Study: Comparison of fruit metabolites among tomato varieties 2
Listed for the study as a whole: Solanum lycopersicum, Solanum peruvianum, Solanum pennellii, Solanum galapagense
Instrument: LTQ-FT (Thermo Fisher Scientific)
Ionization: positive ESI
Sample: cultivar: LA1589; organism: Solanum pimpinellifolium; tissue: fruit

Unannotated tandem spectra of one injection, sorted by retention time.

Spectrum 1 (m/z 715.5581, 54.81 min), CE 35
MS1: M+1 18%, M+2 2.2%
strong (>30%): 574.423 697.375
medium (5-30%): 493.299 535.401 553.257 573.545
weak (<5%): 371.788 483.581 572.709 579.930 634.043 643.921 669.665 698.228

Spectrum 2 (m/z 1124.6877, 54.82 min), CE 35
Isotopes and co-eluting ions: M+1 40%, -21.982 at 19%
strong (>30%): 1065.583 1066.565
medium (5-30%): 995.599 1105.566 1106.622
weak (<5%): 994.607 1038.584 1067.664 1096.620

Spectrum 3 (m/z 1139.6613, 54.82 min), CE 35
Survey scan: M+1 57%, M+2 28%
strong (>30%): 1081.573 1121.566
medium (5-30%): 1082.495
weak (<5%): 1010.447 1053.639 1111.587

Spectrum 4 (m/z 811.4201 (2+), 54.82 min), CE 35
strong (>30%): 680.214 736.734 737.454
medium (5-30%): 666.228 680.972 722.742 728.149 788.550 793.266 793.924 1066.500 1164.592 1165.546 1222.528

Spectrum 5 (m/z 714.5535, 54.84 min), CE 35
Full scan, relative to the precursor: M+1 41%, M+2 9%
strong (>30%): 573.447 696.309
medium (5-30%): 534.433
weak (<5%): 262.282 552.040 571.505 668.312 697.334

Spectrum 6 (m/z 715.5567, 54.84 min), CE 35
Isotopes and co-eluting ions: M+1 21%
strong (>30%): 574.501 697.294
medium (5-30%): 527.207 534.397 535.479 572.585 573.394 696.168 698.249
weak (<5%): 493.261 553.129 603.473 664.391 668.901

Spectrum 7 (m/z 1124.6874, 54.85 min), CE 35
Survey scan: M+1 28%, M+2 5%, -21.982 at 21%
strong (>30%): 1065.628 1066.623
medium (5-30%): 995.579 1105.641 1106.626
weak (<5%): 864.604 994.565 1038.631 1096.629

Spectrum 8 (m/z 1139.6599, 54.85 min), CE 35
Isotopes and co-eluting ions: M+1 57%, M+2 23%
strong (>30%): 1081.537 1121.550
weak (<5%): 1010.504 1053.552 1082.532 1111.606

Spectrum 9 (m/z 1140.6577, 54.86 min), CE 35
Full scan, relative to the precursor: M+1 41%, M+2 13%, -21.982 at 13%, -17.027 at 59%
strong (>30%): 1081.590 1082.584 1121.629 1122.604
weak (<5%): 1010.543 1011.526 1053.522 1054.610 1111.611 1112.650

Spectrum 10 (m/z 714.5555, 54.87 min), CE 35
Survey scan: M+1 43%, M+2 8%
strong (>30%): 573.540 696.333
medium (5-30%): 534.487 571.499
weak (<5%): 552.425 663.364 668.668 683.830

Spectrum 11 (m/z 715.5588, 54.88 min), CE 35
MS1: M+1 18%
strong (>30%): 573.702 574.429 696.733 697.356
medium (5-30%): 379.327 425.840 535.369 553.149 571.330 572.298
weak (<5%): 534.273 578.755 657.504 698.398

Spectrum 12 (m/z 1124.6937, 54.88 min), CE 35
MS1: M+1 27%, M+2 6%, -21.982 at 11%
strong (>30%): 1065.744 1066.646 1106.634
medium (5-30%): 995.697 1105.683
weak (<5%): 864.432 899.525 994.567 1038.658 1067.693 1096.551

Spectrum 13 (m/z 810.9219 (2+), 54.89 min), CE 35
strong (>30%): 680.075 736.644
medium (5-30%): 665.970 722.644 787.848 788.573 793.149 793.824 1065.443 1164.477 1165.504 1221.670
weak (<5%): 994.426 1066.463

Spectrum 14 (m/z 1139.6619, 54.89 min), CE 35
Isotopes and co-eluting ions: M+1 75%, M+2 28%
strong (>30%): 1081.565 1121.563
weak (<5%): 1010.491 1053.578 1082.604 1111.550

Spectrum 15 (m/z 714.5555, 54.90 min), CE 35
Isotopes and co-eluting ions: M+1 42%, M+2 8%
strong (>30%): 573.437 696.402
medium (5-30%): 534.311 571.370
weak (<5%): 429.235 503.499 549.007 552.382

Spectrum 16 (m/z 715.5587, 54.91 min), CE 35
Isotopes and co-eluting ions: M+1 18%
strong (>30%): 574.504 697.437
medium (5-30%): 394.422 534.309 535.335 553.956 572.243 573.703 696.797 698.453
weak (<5%): 333.180 477.355 552.325 553.149

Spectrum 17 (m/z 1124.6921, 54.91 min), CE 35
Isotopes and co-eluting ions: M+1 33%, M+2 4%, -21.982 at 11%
strong (>30%): 1066.545
medium (5-30%): 995.565 1106.639
weak (<5%): 864.505 1038.707 1067.607 1096.551

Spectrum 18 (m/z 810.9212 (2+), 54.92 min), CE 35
strong (>30%): 680.069 736.601
medium (5-30%): 666.081 680.879 722.677 737.469 787.878 788.564 793.196 1065.431 1164.541 1165.555 1221.480
weak (<5%): 1222.462

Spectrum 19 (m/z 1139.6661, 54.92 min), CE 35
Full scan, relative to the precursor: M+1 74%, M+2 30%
strong (>30%): 1081.526 1121.582
weak (<5%): 1010.701 1053.543 1082.627 1111.623

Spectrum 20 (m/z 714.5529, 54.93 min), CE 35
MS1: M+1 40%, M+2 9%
strong (>30%): 573.429 696.390
medium (5-30%): 516.434 534.234 571.455
weak (<5%): 317.304 552.043 578.624 650.099 667.575

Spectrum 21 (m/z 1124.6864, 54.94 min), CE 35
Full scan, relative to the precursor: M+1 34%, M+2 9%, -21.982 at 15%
strong (>30%): 1065.646 1066.612
medium (5-30%): 995.543 1105.750 1106.659
weak (<5%): 864.625 994.540 1038.595 1067.570 1096.547

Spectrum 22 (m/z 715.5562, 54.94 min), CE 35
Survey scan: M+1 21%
strong (>30%): 574.294 697.341
medium (5-30%): 535.321 572.547 696.601
weak (<5%): 227.162 384.848 504.492 574.948 643.899 656.314 698.244 706.578

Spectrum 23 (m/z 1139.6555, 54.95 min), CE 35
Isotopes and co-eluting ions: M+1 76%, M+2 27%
strong (>30%): 1081.499 1121.582
weak (<5%): 1010.476 1053.534 1082.632 1111.632

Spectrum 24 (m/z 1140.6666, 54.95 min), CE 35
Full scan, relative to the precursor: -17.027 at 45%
strong (>30%): 1082.601 1122.595
medium (5-30%): 1081.735 1121.762
weak (<5%): 1011.501 1083.630 1112.542

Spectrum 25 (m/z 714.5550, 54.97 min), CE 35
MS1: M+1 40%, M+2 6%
strong (>30%): 573.471 696.285
medium (5-30%): 534.448 571.486
weak (<5%): 697.147

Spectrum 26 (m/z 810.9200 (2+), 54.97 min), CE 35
strong (>30%): 680.027 736.548
medium (5-30%): 666.064 722.558 727.776 737.394 787.816 788.465 793.174 1065.426 1164.508 1165.506 1221.421
weak (<5%): 680.961

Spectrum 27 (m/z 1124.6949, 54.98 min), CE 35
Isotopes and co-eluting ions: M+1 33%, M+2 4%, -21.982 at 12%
strong (>30%): 1065.737 1066.671
medium (5-30%): 995.636 1105.766 1106.653
weak (<5%): 864.447 994.849 1038.638 1067.672 1096.690

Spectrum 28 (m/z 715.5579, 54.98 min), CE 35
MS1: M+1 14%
strong (>30%): 574.495 697.280
medium (5-30%): 535.223 552.993 572.353 573.733
weak (<5%): 433.514 487.240 533.517 577.385 635.215 668.609 679.627 698.447

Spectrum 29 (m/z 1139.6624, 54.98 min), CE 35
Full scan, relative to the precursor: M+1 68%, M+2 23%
strong (>30%): 1081.540 1121.583
weak (<5%): 1010.566 1053.513 1082.600 1111.590

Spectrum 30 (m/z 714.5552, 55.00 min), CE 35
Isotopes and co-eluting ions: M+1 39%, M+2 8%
strong (>30%): 573.386 696.371
medium (5-30%): 534.318 571.359
weak (<5%): 516.465 548.462 599.343 608.115

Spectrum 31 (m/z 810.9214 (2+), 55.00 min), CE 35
strong (>30%): 679.781 680.514 736.295 736.953
medium (5-30%): 666.007 722.284 723.060 727.583 788.032 793.546 1065.337 1164.513 1165.501 1221.573

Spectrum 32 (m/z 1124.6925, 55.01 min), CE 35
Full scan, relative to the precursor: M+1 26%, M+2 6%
strong (>30%): 1065.611 1066.612
medium (5-30%): 995.601 1105.733 1106.652
weak (<5%): 994.529 1038.581 1067.622 1096.741

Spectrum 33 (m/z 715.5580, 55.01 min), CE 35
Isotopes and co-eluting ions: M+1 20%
strong (>30%): 574.416 697.279
medium (5-30%): 534.561 535.361 572.384 573.376 644.368 698.303 705.971
weak (<5%): 317.347 549.821 553.427 663.866 699.501

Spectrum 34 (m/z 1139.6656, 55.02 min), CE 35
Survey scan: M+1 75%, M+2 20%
strong (>30%): 1081.557 1121.556
weak (<5%): 1010.467 1053.696 1082.586 1111.588

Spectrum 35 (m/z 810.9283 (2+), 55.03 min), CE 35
strong (>30%): 666.211 679.811 680.475 736.284 736.964 788.118
medium (5-30%): 722.378 723.061 793.050 1065.512 1164.467 1165.538 1221.464 1222.436

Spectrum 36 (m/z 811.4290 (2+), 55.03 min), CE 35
strong (>30%): 680.273 736.911
medium (5-30%): 666.380 681.056 722.994 728.111 788.539 793.644 1066.541 1164.529 1165.548 1166.504 1222.549
weak (<5%): 737.934

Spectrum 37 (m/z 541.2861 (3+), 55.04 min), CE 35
strong (>30%): 736.519
medium (5-30%): 491.362 509.700 525.662 680.117
weak (<5%): 482.101 497.933 737.419

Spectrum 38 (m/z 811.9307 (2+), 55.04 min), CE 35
strong (>30%): 680.900 737.112
medium (5-30%): 666.898 680.168 723.317 737.900 788.875 793.795 794.447 1165.497 1166.511 1222.559 1223.580
weak (<5%): 666.053

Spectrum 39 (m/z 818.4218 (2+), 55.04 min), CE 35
strong (>30%): 680.078 736.516 777.798 786.378 787.040 1164.517
medium (5-30%): 666.031 722.417 744.314 801.062 994.408 1065.403 1165.569 1221.452

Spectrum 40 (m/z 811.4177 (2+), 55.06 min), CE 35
strong (>30%): 680.221 736.776 737.458
medium (5-30%): 666.290 667.038 680.971 722.813 788.511 793.721 1066.457 1164.601 1165.486 1166.440 1222.556

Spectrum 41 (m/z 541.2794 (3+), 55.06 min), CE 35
strong (>30%): 736.552
medium (5-30%): 491.354 509.681
weak (<5%): 497.904 525.706 679.995

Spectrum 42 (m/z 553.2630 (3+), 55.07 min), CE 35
strong (>30%): 541.901 575.503 631.950 676.561 690.520 701.574
medium (5-30%): 425.924 451.481 456.995 481.225 538.399 621.666 681.771 733.154

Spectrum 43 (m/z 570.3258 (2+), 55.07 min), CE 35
strong (>30%): 541.551
medium (5-30%): 505.973 539.592 548.498 561.547
weak (<5%): 408.251 483.041 491.776

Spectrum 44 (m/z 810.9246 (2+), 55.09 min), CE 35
strong (>30%): 679.787 680.462 736.303 736.975 788.079
medium (5-30%): 666.024 722.529 727.762 793.554 994.382 1065.374 1164.454 1165.519 1221.527

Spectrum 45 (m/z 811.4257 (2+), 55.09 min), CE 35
strong (>30%): 680.380 736.771 737.463
medium (5-30%): 666.151 722.810 727.918 788.491 793.744 995.581 1066.384 1164.549 1165.555 1222.557
weak (<5%): 1166.554

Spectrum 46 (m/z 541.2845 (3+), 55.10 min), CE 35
strong (>30%): 736.542
medium (5-30%): 491.406 509.711 525.672 680.035
weak (<5%): 497.936 582.823 737.428

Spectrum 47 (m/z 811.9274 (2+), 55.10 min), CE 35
strong (>30%): 680.978 736.681 737.355 738.069
medium (5-30%): 667.047 680.151 723.349 788.835 793.684 794.468 1067.529 1164.522 1165.555 1166.513

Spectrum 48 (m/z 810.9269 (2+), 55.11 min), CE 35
strong (>30%): 680.014 736.572
medium (5-30%): 666.017 680.912 722.623 737.510 788.038 793.146 1065.446 1164.466 1165.533 1221.568
weak (<5%): 1066.510 1222.541

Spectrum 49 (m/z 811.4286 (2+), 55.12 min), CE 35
strong (>30%): 680.194 736.956
medium (5-30%): 666.227 680.950 722.871 788.533 793.227 794.118 1066.459 1164.497 1165.515 1222.550
weak (<5%): 738.016 1166.550

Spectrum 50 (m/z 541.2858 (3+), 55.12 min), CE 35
strong (>30%): 736.508
medium (5-30%): 491.355 509.645 525.699
weak (<5%): 497.865 582.840 680.135 737.466

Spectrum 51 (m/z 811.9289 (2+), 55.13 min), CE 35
strong (>30%): 680.958 737.450
medium (5-30%): 666.904 680.136 723.180 728.771 736.647 788.903 794.567 1066.477 1164.567 1165.585 1166.544 1223.543

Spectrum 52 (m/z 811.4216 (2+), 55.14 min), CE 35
strong (>30%): 680.222 736.758 737.496
medium (5-30%): 666.355 680.963 722.799 723.447 788.436 793.565 1066.567 1164.461 1165.497 1166.528 1222.510

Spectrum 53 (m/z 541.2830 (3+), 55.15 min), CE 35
strong (>30%): 736.510
medium (5-30%): 491.341 509.705
weak (<5%): 497.805 525.707 582.932 680.001 737.346

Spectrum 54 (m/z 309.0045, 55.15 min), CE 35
strong (>30%): 245.069 267.059 281.058
medium (5-30%): 176.079 202.034 203.037 209.103 210.062 244.028 246.113 266.016 280.159
weak (<5%): 175.089 181.038

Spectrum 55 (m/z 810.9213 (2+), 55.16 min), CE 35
strong (>30%): 679.800 680.484 736.337 737.096
medium (5-30%): 665.960 722.331 723.108 788.004 793.149 1065.420 1164.457 1165.483 1221.439 1222.598

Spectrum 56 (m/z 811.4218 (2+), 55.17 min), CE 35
strong (>30%): 680.349 736.976
medium (5-30%): 666.278 722.817 728.054 736.359 788.546 793.708 802.225 1066.512 1164.468 1165.505 1222.506
weak (<5%): 1166.437

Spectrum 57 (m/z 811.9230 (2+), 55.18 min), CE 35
strong (>30%): 680.681 737.437
medium (5-30%): 667.101 679.808 681.453 722.840 723.599 736.668 788.929 794.191 1164.606 1165.539 1166.561 1223.570

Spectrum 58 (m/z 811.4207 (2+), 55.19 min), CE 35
strong (>30%): 680.369 736.926
medium (5-30%): 666.183 722.949 728.007 737.959 788.400 793.709 1066.519 1164.478 1165.456 1222.493
weak (<5%): 802.071 1166.484

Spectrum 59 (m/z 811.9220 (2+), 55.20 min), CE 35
strong (>30%): 680.544 736.638 737.346 788.988
medium (5-30%): 666.722 681.377 723.256 737.970 794.135 802.515 1164.534 1165.483 1166.425 1223.566

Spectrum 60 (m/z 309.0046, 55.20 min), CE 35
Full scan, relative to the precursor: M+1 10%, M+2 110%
strong (>30%): 245.136 266.973 281.057
medium (5-30%): 175.016 175.948 201.974 203.060 209.163 210.156 244.030 246.138 266.016 280.166
weak (<5%): 282.082

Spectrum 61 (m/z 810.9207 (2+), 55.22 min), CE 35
strong (>30%): 680.044 736.560
medium (5-30%): 666.035 680.939 722.651 727.747 737.377 787.827 788.440 793.207 1065.435 1164.558 1165.537 1221.510

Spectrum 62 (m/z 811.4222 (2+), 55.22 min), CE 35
strong (>30%): 680.239 736.759 737.470
medium (5-30%): 666.240 680.977 723.020 728.099 788.533 793.331 1065.477 1066.486 1164.649 1165.563 1222.536

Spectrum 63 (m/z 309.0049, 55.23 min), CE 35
strong (>30%): 245.047 266.937 280.980
medium (5-30%): 175.015 176.063 201.993 202.976 209.144 210.172 244.005 246.098 265.892 280.111
weak (<5%): 181.094

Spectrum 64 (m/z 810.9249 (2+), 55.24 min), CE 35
strong (>30%): 680.031 736.521
medium (5-30%): 666.088 680.953 722.516 727.643 737.385 788.144 793.141 1065.465 1164.478 1165.566 1221.535
weak (<5%): 1222.521

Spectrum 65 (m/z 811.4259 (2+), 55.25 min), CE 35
strong (>30%): 680.271 737.094
medium (5-30%): 666.258 680.941 722.970 728.163 736.450 788.516 793.559 1066.484 1164.391 1165.533 1166.456 1222.554

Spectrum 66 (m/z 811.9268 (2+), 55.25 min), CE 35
strong (>30%): 737.182
medium (5-30%): 666.034 666.941 680.278 681.061 723.402 738.005 789.018 794.168 1066.709 1165.505 1166.496 1223.495
weak (<5%): 1164.461

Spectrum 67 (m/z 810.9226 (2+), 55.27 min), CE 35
strong (>30%): 679.779 680.489 736.293 737.043 1164.481
medium (5-30%): 665.782 666.537 722.573 787.882 788.685 801.683 1065.463 1165.534 1221.539

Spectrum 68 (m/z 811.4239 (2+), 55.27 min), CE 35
strong (>30%): 680.276 736.781 737.478
medium (5-30%): 666.198 681.055 722.813 788.388 788.999 794.184 1066.589 1164.487 1165.504 1166.534 1222.536

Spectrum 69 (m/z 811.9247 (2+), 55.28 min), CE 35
strong (>30%): 680.991 736.653 737.442
medium (5-30%): 666.714 680.183 723.143 789.000 794.185 802.581 1066.569 1067.552 1165.514 1166.595 1223.451

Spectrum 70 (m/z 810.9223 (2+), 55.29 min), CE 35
strong (>30%): 680.040 736.521
medium (5-30%): 665.773 666.502 722.338 723.079 737.402 787.852 788.555 793.430 1065.475 1164.500 1165.594 1221.454

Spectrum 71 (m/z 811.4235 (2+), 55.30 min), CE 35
strong (>30%): 680.273 736.760 737.442
medium (5-30%): 666.262 680.888 722.741 723.500 788.500 793.628 1066.434 1164.621 1165.522 1166.495 1222.559

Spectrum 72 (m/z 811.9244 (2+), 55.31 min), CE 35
strong (>30%): 680.930 736.712 737.459
medium (5-30%): 666.757 680.178 723.510 788.854 789.459 793.823 794.471 1066.457 1165.593 1166.510 1222.714

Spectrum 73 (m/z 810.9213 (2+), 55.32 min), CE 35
strong (>30%): 680.060 736.554
medium (5-30%): 666.054 680.961 722.636 727.756 737.384 787.946 793.070 1065.404 1164.459 1165.506 1221.584 1222.518

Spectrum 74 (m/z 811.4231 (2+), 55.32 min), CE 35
strong (>30%): 680.378 736.822
medium (5-30%): 666.536 722.951 737.507 788.583 793.637 1066.475 1164.499 1165.481 1222.567
weak (<5%): 802.085 1065.425 1166.527

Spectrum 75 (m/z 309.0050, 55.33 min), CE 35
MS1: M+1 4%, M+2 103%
strong (>30%): 245.086 266.880 280.987
medium (5-30%): 174.985 201.993 203.049 209.073 210.053 244.245 246.068 265.900 280.183
weak (<5%): 176.007 181.102

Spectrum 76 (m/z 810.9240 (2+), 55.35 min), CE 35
strong (>30%): 680.094 736.542
medium (5-30%): 666.019 680.887 722.516 723.147 737.384 788.175 793.187 1065.413 1164.523 1165.594 1221.541
weak (<5%): 994.382

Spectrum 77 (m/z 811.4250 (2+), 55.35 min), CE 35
strong (>30%): 680.197 736.764 737.490
medium (5-30%): 666.461 681.001 722.974 728.025 788.375 788.995 793.645 1066.529 1164.598 1165.550 1222.519

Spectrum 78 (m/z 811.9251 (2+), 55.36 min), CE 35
strong (>30%): 680.916 736.798 737.549
medium (5-30%): 666.879 680.200 723.592 728.639 788.942 794.552 1066.467 1067.532 1165.529 1166.503 1222.629

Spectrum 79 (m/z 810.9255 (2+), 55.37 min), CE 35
strong (>30%): 680.096 736.296 737.003 788.101 1164.458
medium (5-30%): 666.083 680.911 722.368 722.984 793.216 1065.527 1165.492 1221.445 1222.522

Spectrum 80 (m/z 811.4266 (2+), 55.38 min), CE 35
strong (>30%): 680.198 736.770 737.426
medium (5-30%): 666.239 680.938 723.036 728.069 788.510 793.635 1066.482 1164.544 1165.502 1166.558 1222.490

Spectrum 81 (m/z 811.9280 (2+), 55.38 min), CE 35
strong (>30%): 680.599 736.742 737.363 789.012
medium (5-30%): 666.715 681.480 723.395 737.963 794.047 802.600 1164.493 1165.538 1166.545 1223.590

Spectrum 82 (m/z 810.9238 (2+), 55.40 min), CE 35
strong (>30%): 680.027 736.375 737.000
medium (5-30%): 666.057 680.941 722.612 727.770 788.060 792.966 793.629 1065.496 1164.536 1165.531 1221.474

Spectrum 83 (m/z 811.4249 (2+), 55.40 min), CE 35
strong (>30%): 680.390 736.930
medium (5-30%): 666.308 679.747 722.786 728.123 788.284 789.060 793.650 1066.471 1164.560 1165.500 1166.528 1222.479

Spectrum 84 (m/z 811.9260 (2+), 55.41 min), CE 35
strong (>30%): 680.920 737.450
medium (5-30%): 666.911 680.168 722.723 723.449 736.608 788.977 794.237 1066.449 1164.380 1165.498 1166.480 1223.490

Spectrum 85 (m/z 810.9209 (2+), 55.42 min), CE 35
strong (>30%): 680.050 736.279 736.995 788.044 1164.463
medium (5-30%): 666.074 680.962 722.353 723.066 793.595 994.361 1065.462 1165.461 1221.502

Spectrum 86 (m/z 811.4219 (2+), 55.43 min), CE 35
strong (>30%): 680.212 736.778 737.453
medium (5-30%): 666.244 680.993 722.867 788.488 793.976 1065.450 1066.432 1164.579 1165.493 1166.549 1222.520

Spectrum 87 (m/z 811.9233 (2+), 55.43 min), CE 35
strong (>30%): 680.250 681.041 736.694 737.352
medium (5-30%): 666.189 666.916 723.612 728.416 738.028 788.904 794.186 1066.564 1165.549 1166.481

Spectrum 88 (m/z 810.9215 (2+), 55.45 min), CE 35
strong (>30%): 679.798 680.477 736.307 737.042 788.146
medium (5-30%): 665.738 666.571 723.091 727.771 793.153 1065.429 1164.485 1165.435 1221.523

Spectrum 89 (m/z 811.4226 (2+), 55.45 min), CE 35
strong (>30%): 680.251 736.855
medium (5-30%): 666.543 680.930 722.973 728.202 737.619 788.496 793.820 1066.421 1164.519 1165.559 1166.456 1222.564

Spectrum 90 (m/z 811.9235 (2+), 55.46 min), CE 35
strong (>30%): 680.985 736.862 737.570
medium (5-30%): 667.043 680.195 723.655 728.287 788.970 794.214 1066.483 1164.531 1165.620 1166.532 1223.631

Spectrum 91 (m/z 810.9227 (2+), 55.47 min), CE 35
strong (>30%): 680.026 736.562
medium (5-30%): 666.089 680.873 722.575 737.516 787.813 788.432 793.130 1065.485 1164.578 1165.554 1221.453 1222.398
